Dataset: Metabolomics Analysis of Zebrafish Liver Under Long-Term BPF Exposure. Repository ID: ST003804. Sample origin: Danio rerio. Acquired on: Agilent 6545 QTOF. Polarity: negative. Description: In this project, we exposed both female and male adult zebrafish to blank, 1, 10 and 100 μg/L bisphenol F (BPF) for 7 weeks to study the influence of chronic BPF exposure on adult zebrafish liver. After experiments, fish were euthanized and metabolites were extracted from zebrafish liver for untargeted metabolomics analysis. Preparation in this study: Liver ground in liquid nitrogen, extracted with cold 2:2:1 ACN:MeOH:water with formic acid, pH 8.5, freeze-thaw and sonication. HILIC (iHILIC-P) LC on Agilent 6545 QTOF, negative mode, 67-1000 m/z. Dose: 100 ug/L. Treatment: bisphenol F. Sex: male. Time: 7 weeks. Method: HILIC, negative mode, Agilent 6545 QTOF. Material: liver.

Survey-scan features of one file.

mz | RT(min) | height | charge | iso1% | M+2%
263.0 | 2.68 | 6.0e2 | - | - | -
85.0 | 2.68 | 2.9e2 | - | - | -
166.0 | 2.71 | 2.6e3 | - | - | -
485.1 | 2.71 | 3.0e2 | - | - | -
256.2 | 2.79 | 3.0e2 | - | - | -
232.9 | 2.79 | 2.6e2 | - | - | -
134.0 | 2.81 | 1.3e3 | - | - | -
157.1 | 2.83 | 5.3e2 | - | - | -
150.0 | 2.83 | 2.7e2 | - | - | -
256.2 | 2.86 | 3.3e2 | - | - | -
339.2 | 2.86 | 2.8e2 | - | - | -
485.1 | 2.88 | 2.9e2 | - | - | -
115.1 | 2.89 | 5.7e2 | - | - | -
91.0 | 2.93 | 8.5e2 | - | - | -
196.0 | 2.93 | 6.6e2 | - | - | -
210.0 | 2.93 | 6.1e2 | - | - | -
157.1 | 2.94 | 5.6e2 | - | - | -
89.0 | 2.96 | 2.9e3 | - | - | -
297.2 | 3.01 | 4.7e2 | - | - | -
198.0 | 3.01 | 2.5e2 | - | - | -
89.0 | 3.03 | 2.9e3 | - | - | -
194.9 | 3.03 | 1.7e3 | - | - | -
87.0 | 3.04 | 5.5e2 | - | - | -
208.9 | 3.04 | 5.2e2 | - | - | -
256.2 | 3.04 | 2.9e2 | - | - | -
376.1 | 3.06 | 5.3e2 | - | - | -
143.1 | 3.06 | 4.6e2 | - | - | -
218.1 | 3.07 | 1.1e3 | - | - | -
166.1 | 3.09 | 3.0e3 | - | - | -
375.1 | 3.11 | 2.3e3 | - | - | -
85.0 | 3.11 | 2.7e2 | - | - | -
549.1 | 3.12 | 5.9e2 | - | - | -
143.1 | 3.12 | 4.3e2 | - | - | -
111.0 | 3.16 | 7.8e2 | - | - | -
171.1 | 3.16 | 2.4e2 | - | - | -
143.1 | 3.17 | 5.5e2 | - | - | -
232.9 | 3.17 | 2.6e2 | - | - | -
177.0 | 3.19 | 4.8e2 | - | - | -
256.2 | 3.19 | 3.1e2 | - | - | -
89.0 | 3.26 | 1.4e3 | - | - | -
